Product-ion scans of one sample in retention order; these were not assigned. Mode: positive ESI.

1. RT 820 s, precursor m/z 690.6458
246.1503 4
363.2173 10
416.3030 5
431.4100 4
444.2083 4
462.2783 82
463.2332 24
477.2655 16
545.3780 5
576.3066 100
577.3009 23
591.2864 21
592.3793 7
662.3609 7

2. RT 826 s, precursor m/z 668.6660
224.1421 11
225.0960 2
346.1814 7
415.2210 2
445.2530 100
446.2459 18
470.2582 4
653.3957 2

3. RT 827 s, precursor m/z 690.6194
246.1268 5
317.2279 5
363.1909 15
364.1857 4
416.2898 6
444.2020 5
462.2737 82
463.2777 26
477.2803 17
478.2740 5
576.3115 100
577.2737 29
591.2986 22
592.2705 6

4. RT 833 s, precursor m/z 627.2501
283.2477 2
296.3148 100
297.3514 8
314.3285 61
315.1630 3
337.1347 2
354.9826 5
371.2202 15
372.2553 3
592.4897 14
593.5392 4
609.3958 32
610.4910 33
611.5176 6

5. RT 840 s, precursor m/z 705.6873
246.1886 8
251.1326 5
335.2881 5
363.2021 17
364.2021 4
365.1759 12
477.2760 87
478.2623 30
479.2474 16
480.2178 5
492.2064 5
591.2843 100
592.3054 26
593.3112 7

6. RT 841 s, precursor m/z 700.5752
224.1796 44
225.2059 5
311.3289 8
312.2936 2
459.7385 1
460.2640 100
461.2843 19
681.1500 1
681.6141 6
682.0768 9
682.5369 24
683.1112 53
683.8497 12
684.2477 10

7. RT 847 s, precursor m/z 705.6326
246.1115 5
363.2214 13
365.2252 15
477.2992 81
478.3166 21
479.2749 18
492.2730 5
591.2921 100
592.3158 26
593.3577 6
686.6030 6
687.4092 7
688.5864 5
703.5367 11

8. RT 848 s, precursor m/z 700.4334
224.1140 45
311.3525 11
315.1708 5
460.2779 100
461.2525 9
529.3722 6
680.3965 7
681.0276 5
681.3510 16
681.9186 9
682.4571 31
683.2364 58
683.9114 15
684.0800 5

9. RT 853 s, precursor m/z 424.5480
128.1323 3
297.3493 4
338.3663 2
350.3734 15
351.3297 5
352.4174 3
360.3849 5
378.4138 4
388.3966 3
396.4285 6
405.4484 2
406.3734 100
407.3371 31
408.3583 5

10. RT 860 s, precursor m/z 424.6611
128.1187 2
296.3250 13
338.3248 2
350.3708 16
351.3918 4
352.2763 2
360.3806 5
361.3177 2
378.3819 3
388.3298 3
396.4640 6
406.3394 100
407.3431 33
408.3502 6

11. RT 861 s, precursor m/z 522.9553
268.3115 2
270.3195 78
271.2977 8
296.3212 5
298.3610 100
311.2148 1
477.5788 1
480.3520 1
503.3484 1
504.2637 1
505.0596 1
505.2373 2
506.9934 1
507.3333 1

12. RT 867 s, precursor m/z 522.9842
268.2868 6
272.1964 3
283.0916 4
298.3409 100
393.2543 4
411.2392 5
477.2359 3
479.4193 5
503.1949 6
503.8951 6
504.4389 8
505.2976 25
506.3719 5
507.3401 12

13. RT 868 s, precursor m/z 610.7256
268.9391 16
269.9461 2
270.9558 4
284.9563 10
285.9910 2
286.9489 2
343.1815 2
355.0193 100
356.0166 26
357.0211 12
414.9682 2
488.9255 2
593.0496 2
593.3862 4

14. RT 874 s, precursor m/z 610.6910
268.9334 12
269.9706 3
270.9406 3
284.9609 11
285.9555 2
343.2376 2
355.0103 100
356.0411 28
357.0101 12
521.2969 2
591.6323 5
592.5901 2
593.2993 13
594.3220 4

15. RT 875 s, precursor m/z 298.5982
133.0583 29
186.9281 25
190.2458 21
209.9903 22
216.1780 29
233.1957 30
240.1779 30
252.8831 51
255.0850 72
261.0999 61
268.2751 37
280.2578 100
281.1089 53
296.7405 31

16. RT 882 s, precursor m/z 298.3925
100.1156 72
137.0840 47
155.1472 34
177.0532 41
182.0217 62
184.8965 36
217.1467 54
238.1787 100
241.1392 79
251.1791 61
270.1776 27
278.9672 93
279.2065 28
280.1382 38

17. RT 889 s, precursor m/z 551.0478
177.1128 2
283.1417 4
296.3360 3
298.3293 100
299.3661 18
340.8219 2
341.2626 1
434.2685 2
447.0012 2
447.3939 2
489.2371 2
533.2747 4
534.4767 3
535.3597 63

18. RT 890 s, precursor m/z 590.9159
294.3310 34
295.3578 4
296.3434 21
312.3016 100
313.3214 14
324.3855 4
338.3311 41
339.3267 8
546.5855 4
562.6805 7
572.6067 43
573.5371 14
574.5350 4
574.9766 6

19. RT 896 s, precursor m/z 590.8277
284.2543 8
294.3119 26
296.3149 18
312.3132 100
313.3284 24
323.2873 8
338.3981 42
563.5703 9
571.3821 15
572.5626 49
573.2914 27
573.5695 9
574.4043 20
575.0217 12

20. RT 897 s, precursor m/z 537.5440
197.0953 10
255.1274 100
256.1861 11
283.2282 9
296.3649 18
424.4102 29
477.4099 7
491.4244 14
497.1905 12
518.3004 13
519.0452 8
519.3977 19
520.4576 10
521.3376 26

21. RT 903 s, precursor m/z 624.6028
233.1450 8
241.1794 5
298.9248 11
299.1626 11
340.4199 7
357.2321 13
367.1990 5
589.4036 6
604.5748 21
605.2739 6
605.6512 10
606.4853 11
607.3275 100
608.2354 26

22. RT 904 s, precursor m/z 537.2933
255.2124 52
256.1571 21
257.0450 22
282.2876 25
283.1757 31
296.2951 65
469.3695 22
477.3525 23
491.1815 28
517.3866 37
518.3209 60
519.2803 100
520.4529 70
521.3541 39

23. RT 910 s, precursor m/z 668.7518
224.1797 10
225.2187 2
311.2826 3
313.1876 3
346.2153 4
442.4612 2
445.2704 100
446.2661 21
470.2061 3
530.8136 3
548.2421 3
631.3985 2
643.7723 2
649.6003 2

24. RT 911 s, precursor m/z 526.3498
177.1275 4
283.1988 3
327.1507 57
328.1424 10
399.1676 100
400.1613 27
401.1806 4
454.2863 4
481.1879 3
506.3473 3
507.3511 10
508.5072 6
509.3197 70
510.3139 19

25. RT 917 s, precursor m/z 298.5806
147.0840 73
154.0641 28
174.9341 70
186.2095 26
199.0545 62
213.1475 25
243.1765 18
252.1467 86
252.7740 23
253.1389 50
271.1784 87
278.9594 34
282.0218 100
282.3430 49

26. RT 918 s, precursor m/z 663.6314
283.2906 1
489.3798 2
495.2566 25
496.2887 17
497.2696 3
551.2952 83
552.2830 33
553.2567 3
607.3383 100
608.2733 31
609.3057 1

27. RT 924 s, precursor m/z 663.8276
495.3032 23
496.2850 17
497.3065 5
551.3121 77
552.2903 36
553.2455 5
607.3099 100
608.2637 29
609.2832 3

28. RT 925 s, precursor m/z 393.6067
173.0797 5
199.0986 11
211.1617 10
251.1591 7
267.1557 25
268.1401 100
269.1512 30
270.1836 6
283.2727 5
291.1654 5
309.1822 6
323.2078 6
335.2197 14
375.2614 5

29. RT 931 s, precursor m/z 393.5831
195.1132 5
199.0816 6
211.1385 9
213.0782 4
251.1392 8
267.1562 15
268.1596 100
269.1945 34
270.1754 6
309.1876 5
335.2676 11
336.3083 4
375.2834 6
377.2433 30

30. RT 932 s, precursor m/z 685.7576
267.0224 27
307.3080 31
324.8968 28
411.0888 26
429.0795 28
457.7722 40
495.5088 33
515.4176 34
536.7726 66
570.2921 32
616.4040 28
658.2733 40
668.3475 100
669.2901 48

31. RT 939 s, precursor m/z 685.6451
233.0887 39
355.0432 28
429.0331 98
430.0780 26
431.1420 42
515.3813 28
615.5524 47
616.4092 48
617.4565 24
640.2569 69
667.4142 24
668.3907 100
669.3903 56
676.4936 24

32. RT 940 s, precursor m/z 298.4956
154.9281 13
157.1128 13
161.9905 21
168.1781 23
197.0531 50
210.0244 22
214.2708 15
235.0841 16
239.0654 19
251.0318 19
253.0835 16
256.2777 52
279.2355 100
281.0324 23

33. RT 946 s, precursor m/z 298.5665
111.0850 30
114.9903 27
147.1159 34
186.8967 49
217.1153 53
233.0540 44
237.0218 77
241.1780 68
244.9904 25
250.9281 25
251.9910 51
256.2092 47
262.9293 25
279.1498 100

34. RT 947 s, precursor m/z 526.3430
177.0488 5
265.0707 3
283.1977 9
327.1815 77
328.1780 7
341.2099 3
415.1877 3
466.3254 4
492.2600 3
507.3987 10
508.4775 8
509.3070 100
510.3395 26
511.3192 4

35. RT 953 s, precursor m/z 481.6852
283.1366 11
325.2120 10
326.2154 3
355.2141 100
356.1914 25
357.1769 2
398.4056 2
399.3286 2
453.2288 2
463.0821 2
463.2768 3
463.4130 1
465.2785 18
466.2995 4

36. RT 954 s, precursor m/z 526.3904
283.2449 11
311.2302 5
315.1128 6
327.1580 95
328.1378 16
422.2938 4
491.3909 9
492.3800 5
507.3502 14
508.3680 10
508.5058 4
509.3101 100
510.2937 24
511.2847 4

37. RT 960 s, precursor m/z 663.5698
284.3258 2
336.1358 4
449.2233 2
489.4176 2
495.2568 26
496.2852 19
543.3883 2
549.2405 8
550.2448 2
551.2852 88
552.2643 36
553.3217 2
607.2968 100
608.3053 27

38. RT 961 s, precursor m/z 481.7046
177.0854 7
226.2135 4
283.1378 61
284.1889 10
325.1483 3
355.1844 17
355.2828 3
356.2372 5
420.4433 3
462.3077 3
463.4073 13
464.4102 8
465.2974 100
466.2953 24

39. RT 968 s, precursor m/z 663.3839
297.3082 4
336.1708 8
449.2110 3
489.2990 3
495.2669 29
496.2519 15
543.4544 4
549.2881 11
550.3424 3
551.3015 85
552.2752 33
607.3085 100
608.3051 27
647.3105 4

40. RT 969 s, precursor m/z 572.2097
177.0763 8
221.1184 6
281.2792 13
283.1757 8
309.2870 18
323.2790 15
371.1570 100
372.2462 23
415.2993 6
552.3423 8
552.5824 14
553.3377 83
554.4295 52
555.2882 31

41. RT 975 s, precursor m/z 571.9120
281.2127 18
283.2384 7
309.2728 24
323.3015 100
324.2986 15
371.1987 95
372.2312 18
552.3054 7
552.9245 6
553.3306 85
554.2974 32
554.9413 8
555.3085 28
555.4579 6

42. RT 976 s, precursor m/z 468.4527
196.1349 6
230.2200 3
239.0733 3
283.1299 44
284.1919 3
359.1666 4
368.3468 19
422.2205 3
448.9009 3
449.3376 29
450.2611 18
450.4050 5
451.2759 100
452.2408 21

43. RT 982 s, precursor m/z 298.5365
127.1153 34
148.1783 35
165.1192 30
176.9632 45
179.1783 27
190.8970 44
196.9276 22
215.1800 28
243.0218 20
251.0223 35
254.1209 21
279.1284 36
280.2971 100
281.0531 26

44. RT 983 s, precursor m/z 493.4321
269.1024 17
270.2050 4
279.2071 2
368.2979 3
381.2488 100
382.2375 25
420.3666 25
421.3826 10
449.1340 2
473.3914 2
474.2642 2
475.3347 4
476.3947 5
477.3239 4

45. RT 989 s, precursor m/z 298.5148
125.1107 43
159.0845 34
168.2097 23
170.2096 21
175.0217 100
176.9285 44
179.1143 15
184.1151 19
227.0521 28
253.0694 19
270.2481 23
279.0845 51
280.1526 64
280.9263 15

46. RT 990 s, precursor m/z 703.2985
233.1270 12
372.3831 11
419.1506 38
503.2815 27
504.2614 11
569.3694 71
570.3344 13
635.4427 64
682.6568 9
683.3929 100
684.3521 78
685.4155 25
686.4578 12
701.4336 49

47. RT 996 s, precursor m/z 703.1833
233.0956 10
309.1979 21
497.3526 13
503.3000 26
569.3780 24
588.3030 11
606.4625 11
635.3672 27
672.9600 10
683.4222 37
684.3358 21
685.3893 30
691.8671 11
701.3941 100

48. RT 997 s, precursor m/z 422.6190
134.1070 45
135.1802 6
148.1258 17
239.1038 6
296.2068 7
322.2689 8
336.2735 100
337.3062 44
338.2357 6
350.2726 13
351.2814 9
378.2651 3
405.2926 25
406.3362 7

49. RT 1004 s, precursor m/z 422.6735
134.1338 22
135.1517 3
148.0960 12
239.1188 4
296.2596 3
322.2280 11
336.2576 100
337.2689 33
350.2691 12
351.2002 3
378.2758 3
405.2956 12
406.2518 3
407.3130 10

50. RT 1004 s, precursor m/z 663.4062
269.2479 3
290.7816 3
336.1414 7
338.0909 3
449.2861 4
495.2355 24
496.2223 17
543.3297 7
544.3865 3
549.3073 13
551.2546 82
552.2494 33
607.3284 100
608.3409 30

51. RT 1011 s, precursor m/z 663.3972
336.0225 4
338.1801 4
405.1911 3
449.2885 7
495.2549 37
496.2654 19
543.3792 9
549.1996 10
551.2805 100
551.9099 3
552.2665 32
607.2969 91
608.2969 28
650.8875 3

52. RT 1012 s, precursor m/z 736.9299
236.1391 17
276.2399 7
456.3871 100
457.3370 42
474.3238 45
475.4045 15
480.3630 57
481.3652 19
498.3535 21
538.4547 37
539.4889 12
556.4839 22
558.5365 10
718.6164 9

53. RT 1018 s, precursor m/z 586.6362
281.2092 1
283.3524 1
371.2775 1
474.3143 77
475.3057 28
476.3558 6
530.3336 100
531.2950 27
532.3624 3

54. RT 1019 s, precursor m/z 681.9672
233.1514 85
261.9477 36
291.1169 100
367.2069 40
409.3304 32
445.3265 38
483.1005 29
523.2294 28
548.3446 33
577.2935 40
661.4861 50
663.2335 42
664.4822 38
679.3851 69

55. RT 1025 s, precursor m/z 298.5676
151.0780 50
175.0839 24
176.1156 38
177.1461 30
186.9906 50
199.0525 27
207.0530 26
252.0931 100
252.8341 51
254.1603 33
263.1699 54
264.2098 81
279.1990 63
280.9827 51

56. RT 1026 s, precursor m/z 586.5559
281.2928 12
283.2148 17
371.9508 4
474.2982 81
475.3296 39
476.2772 7
485.3253 4
530.3562 100
531.3154 35
558.3154 8
567.4107 5
568.3098 7
569.5710 7
570.2729 6

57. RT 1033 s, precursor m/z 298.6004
113.0842 40
125.0867 65
129.1736 21
139.1473 42
156.8653 30
187.0841 40
195.2094 41
196.2092 100
214.2088 28
244.2406 26
268.2627 84
279.1074 41
280.1552 17
281.2093 94

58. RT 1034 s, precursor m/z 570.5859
177.0808 6
221.0011 4
265.0963 4
285.2249 4
327.0699 4
371.1738 100
372.1953 17
493.3006 9
494.3166 4
552.3181 8
553.3201 91
553.9440 4
554.3189 23
555.1522 4

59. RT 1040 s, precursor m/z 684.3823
268.9486 5
284.9993 4
342.8923 2
355.0727 19
356.0207 6
358.9329 6
375.0607 3
393.3032 4
429.0388 100
430.0173 24
431.0323 5
640.3264 2
667.6093 3
670.2748 3

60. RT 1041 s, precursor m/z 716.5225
233.1126 100
291.0847 74
309.3470 63
353.3224 71
459.2975 61
528.2926 68
590.9911 56
635.4282 61
643.2932 57
656.4702 58
657.3654 66
678.4938 63
697.3677 58
699.5272 61

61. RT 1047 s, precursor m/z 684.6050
268.9706 4
355.0363 27
356.0510 4
357.0389 3
358.9143 6
360.9078 3
362.3820 3
374.4406 3
393.4647 3
429.0129 100
429.9919 30
431.0077 11
445.1228 2
489.0394 2

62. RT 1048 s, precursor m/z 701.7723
233.1092 71
268.9763 45
291.0864 63
309.2033 56
355.0178 100
367.1483 45
370.9586 43
406.7033 50
445.0328 58
446.1105 46
541.4003 44
558.3147 60
682.3386 55
685.4311 91

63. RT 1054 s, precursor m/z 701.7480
233.1563 82
349.0444 46
425.2351 67
429.1174 55
447.2383 40
465.3012 41
475.3600 46
483.1470 43
503.2492 41
654.3185 45
679.3513 62
682.6913 100
683.5068 89
685.4303 60

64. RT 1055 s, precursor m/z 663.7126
336.1581 6
449.3211 3
495.2314 28
496.2507 17
497.2056 4
543.3093 4
549.3005 13
551.2883 91
552.2947 27
553.2443 6
607.3036 100
608.2781 33
609.3395 3
647.2701 4

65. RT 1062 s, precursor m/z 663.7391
310.2388 5
336.0647 9
449.2586 5
495.2766 25
496.2309 17
497.2629 4
549.2629 15
550.2732 4
551.3005 75
552.2699 27
553.2836 4
607.3156 100
608.3029 24
650.9814 4

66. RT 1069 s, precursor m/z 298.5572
113.1231 100
184.1786 38
186.8656 31
219.1156 33
241.0059 30
242.2431 29
250.9894 31
252.8230 32
253.0943 83
254.2918 27
262.0851 42
276.8967 27
279.0185 42
280.0540 40

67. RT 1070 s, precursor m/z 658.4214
309.2842 3
319.2966 2
415.2068 4
459.2321 17
460.2196 4
610.3944 2
612.3770 2
638.3643 2
638.8899 2
639.2434 3
639.5070 3
640.3313 100
641.2852 42
642.2927 7

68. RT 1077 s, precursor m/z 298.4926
184.0997 61
185.9079 28
225.0219 25
245.1777 24
252.7630 42
261.0845 24
268.8039 21
275.6955 28
279.1078 100
280.1786 21
281.0161 74
281.8115 22
282.1817 23
287.9592 30

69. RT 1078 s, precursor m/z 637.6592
301.1357 32
353.4293 47
357.2746 100
359.2216 83
374.1561 27
552.6582 25
591.2900 31
595.5111 37
608.4479 26
618.1028 27
618.5458 87
619.4424 87
620.2968 43
621.5637 27

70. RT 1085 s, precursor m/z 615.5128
283.2653 7
309.2233 7
337.3705 8
415.1813 29
416.2626 13
517.3570 7
523.3926 10
531.3234 8
541.4506 10
561.4341 6
579.5021 8
596.9195 6
597.4130 100
598.3736 37

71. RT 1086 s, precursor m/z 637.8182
357.1856 73
359.2785 100
556.4044 38
591.4946 30
595.4917 34
603.8976 37
616.9304 38
618.0591 51
618.2614 54
618.7830 83
619.2678 57
619.7844 53
621.2567 35
627.0834 62

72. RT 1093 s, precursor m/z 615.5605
283.1666 11
415.2621 36
477.3074 9
505.5410 16
517.6769 10
523.3922 20
534.2834 11
541.3335 12
542.4945 11
554.7422 10
559.4104 8
567.5944 11
597.4188 100
598.4255 40

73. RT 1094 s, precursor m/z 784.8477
528.6787 60
600.5862 51
611.4906 47
685.3917 100
686.3047 58
686.5532 55
693.3848 66
694.3458 50
726.3347 59
735.7411 51
736.4049 50
737.4002 85
738.3793 80
777.0530 47

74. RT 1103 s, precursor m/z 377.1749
159.1372 11
171.1168 16
183.1292 9
195.1091 18
196.1764 9
197.1271 17
211.0453 11
249.1789 31
250.1576 10
251.1439 100
252.1379 25
253.1466 10
293.2050 18
361.1866 10

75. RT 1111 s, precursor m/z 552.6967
359.8768 10
361.8471 100
362.8260 9
473.3953 13
490.3606 8
491.2364 13
492.3113 18
492.6816 12
493.0705 13
495.0729 9
496.2393 10
507.2649 9
522.7142 8
523.7169 12

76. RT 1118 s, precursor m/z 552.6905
359.8622 15
361.8650 100
362.8686 17
474.1010 11
491.1105 17
491.4318 10
491.8321 18
492.0776 14
493.1145 20
493.4209 10
494.9066 12
495.2445 15
523.3055 17
523.5977 15

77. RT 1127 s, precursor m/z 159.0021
106.0560 22
108.0636 12
113.0013 18
114.9520 59
128.9906 20
139.9115 42
142.0247 55
144.8971 12
149.9552 100
156.9732 23

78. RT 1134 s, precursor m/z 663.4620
495.2333 26
496.2512 22
543.4501 7
549.3405 12
551.2476 100
552.2648 26
563.6439 8
567.1674 9
607.3430 90
608.2990 26
608.4697 11
616.4232 7
617.4713 11
618.4774 7

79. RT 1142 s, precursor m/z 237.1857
101.0745 1
102.1295 1
108.0323 4
118.0387 100
149.9420 6
177.0736 10
178.0377 3
189.1859 3
194.9892 18
216.7802 2
216.9691 4
217.8783 2
219.1489 8
220.0808 1

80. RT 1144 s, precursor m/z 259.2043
116.9581 5
125.0202 5
141.0490 27
215.0206 5
216.1161 16
217.1465 24
226.2429 25
230.1789 50
230.9279 22
235.7499 100
239.2410 14
240.9279 28
241.7863 68
249.9324 24

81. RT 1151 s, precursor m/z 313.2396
123.1138 54
164.0262 18
164.7927 22
187.2094 19
224.9288 26
239.1579 100
254.1793 24
257.2134 24
267.1219 31
268.1155 19
293.2640 40
293.8343 30
296.3326 95
297.7718 19

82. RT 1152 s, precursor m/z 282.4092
136.0748 21
139.1129 15
163.1516 19
169.0529 14
171.0361 15
177.1422 21
179.1151 15
199.2061 21
245.1838 32
247.2239 100
259.8036 16
263.1555 58
265.1855 83
278.9219 13

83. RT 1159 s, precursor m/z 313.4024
101.0843 15
111.1214 38
123.0771 23
136.9674 15
169.1782 15
190.0217 18
223.1174 19
228.0533 20
257.1735 34
258.1786 22
286.0531 23
292.8658 14
296.3049 100
309.6782 16

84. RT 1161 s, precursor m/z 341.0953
109.1118 26
113.0689 44
201.1606 25
229.0533 48
247.2336 57
265.2052 100
267.3035 25
269.0533 26
283.2157 38
285.1931 81
293.9905 25
321.3594 26
324.3401 65
327.1154 29

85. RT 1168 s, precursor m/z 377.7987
157.0695 57
159.1146 48
171.0946 60
197.0819 48
211.0917 24
213.1163 29
239.1468 25
251.1583 67
253.0865 100
267.1941 24
269.3052 27
293.2430 40
295.1586 32
309.2710 81

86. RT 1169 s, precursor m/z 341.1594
163.1591 63
169.9282 21
200.1468 21
233.0845 25
237.7717 72
239.0840 27
256.2094 27
265.3015 100
283.1469 28
285.1495 59
300.0530 39
321.3618 47
322.3025 31
323.1486 75

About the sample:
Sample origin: Fungi
Instrument: amaZon X
Preparation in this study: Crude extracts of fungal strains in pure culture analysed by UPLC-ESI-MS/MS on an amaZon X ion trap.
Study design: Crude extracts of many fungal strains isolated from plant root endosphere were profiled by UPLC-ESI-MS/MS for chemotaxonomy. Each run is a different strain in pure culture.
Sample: setting: root endosphere isolate; material: crude extract of pure fungal culture; method: UPLC-ESI-MS/MS, amaZon X
Study: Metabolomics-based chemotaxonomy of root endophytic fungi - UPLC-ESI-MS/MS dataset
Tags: Endophytes, Fungi
